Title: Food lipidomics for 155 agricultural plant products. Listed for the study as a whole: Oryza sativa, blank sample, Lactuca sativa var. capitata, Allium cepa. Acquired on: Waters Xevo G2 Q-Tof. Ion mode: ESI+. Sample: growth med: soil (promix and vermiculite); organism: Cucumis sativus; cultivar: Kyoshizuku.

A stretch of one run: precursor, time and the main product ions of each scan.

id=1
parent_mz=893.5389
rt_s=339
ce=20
m/z	intensity
481.1864	6
482.1890	4
555.2230	66
556.2260	29
557.2229	15
614.2353	100
615.2379	97
616.2409	46
617.2457	15
893.5339	23
//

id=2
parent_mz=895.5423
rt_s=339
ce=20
m/z	intensity
482.1898	5
555.2207	45
556.2231	65
557.2197	34
558.2286	8
614.2366	52
615.2408	100
616.2416	81
617.2390	34
895.5325	10
//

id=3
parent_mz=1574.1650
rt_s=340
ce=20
m/z	intensity
614.2323	14
615.2256	13
615.2558	18
875.7156	4
892.5347	37
893.4340	2
893.5399	100
894.5089	4
894.5477	18
//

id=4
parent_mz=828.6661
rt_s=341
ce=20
m/z	intensity
109.1043	11
127.0394	18
213.1687	10
239.2351	37
257.2487	14
383.2689	33
393.3444	15
401.2866	100
402.2873	29
699.6216	17
//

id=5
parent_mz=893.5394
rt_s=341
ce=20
m/z	intensity
481.1888	18
555.2054	22
555.2236	69
556.2248	35
614.2321	100
615.2271	49
615.2484	66
616.2365	49
616.2608	19
893.5491	20
//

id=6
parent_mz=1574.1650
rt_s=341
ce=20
m/z	intensity
499.6688	6
614.2283	12
614.2517	5
615.2451	28
892.5124	30
892.5535	16
893.3674	4
893.5352	100
894.4769	4
894.5316	14
//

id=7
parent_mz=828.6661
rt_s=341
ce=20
m/z	intensity
127.0390	19
127.0450	15
137.1296	19
145.0509	11
239.2410	25
383.2702	13
383.2848	32
393.3545	14
401.2868	100
686.6024	25
//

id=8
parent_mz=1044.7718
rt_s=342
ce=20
m/z	intensity
239.2299	12
239.2421	17
259.1986	8
296.1139	7
335.2531	16
367.3035	14
397.2556	12
415.2676	100
416.2773	31
1044.7753	15
//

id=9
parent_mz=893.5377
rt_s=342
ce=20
m/z	intensity
555.2208	60
555.2382	26
556.2159	31
614.2327	75
614.2602	18
615.2440	100
616.2244	13
616.2460	28
617.2659	14
893.5373	23
//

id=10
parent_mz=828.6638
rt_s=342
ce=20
m/z	intensity
145.0508	31
221.2192	14
239.2391	28
383.2653	20
383.2892	14
401.2875	67
685.6063	13
686.6172	100
686.8535	15
687.6022	12
//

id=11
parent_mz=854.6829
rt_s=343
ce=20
m/z	intensity
184.0760	54
315.2386	16
359.3526	18
369.2374	21
387.2440	24
397.3819	100
398.3799	29
405.2613	49
423.2698	36
854.6760	20
//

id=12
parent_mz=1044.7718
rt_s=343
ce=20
m/z	intensity
239.2374	76
334.2335	24
335.2791	36
336.2611	31
397.2425	15
415.2635	100
415.2858	26
416.2229	20
416.2676	27
437.2575	17
//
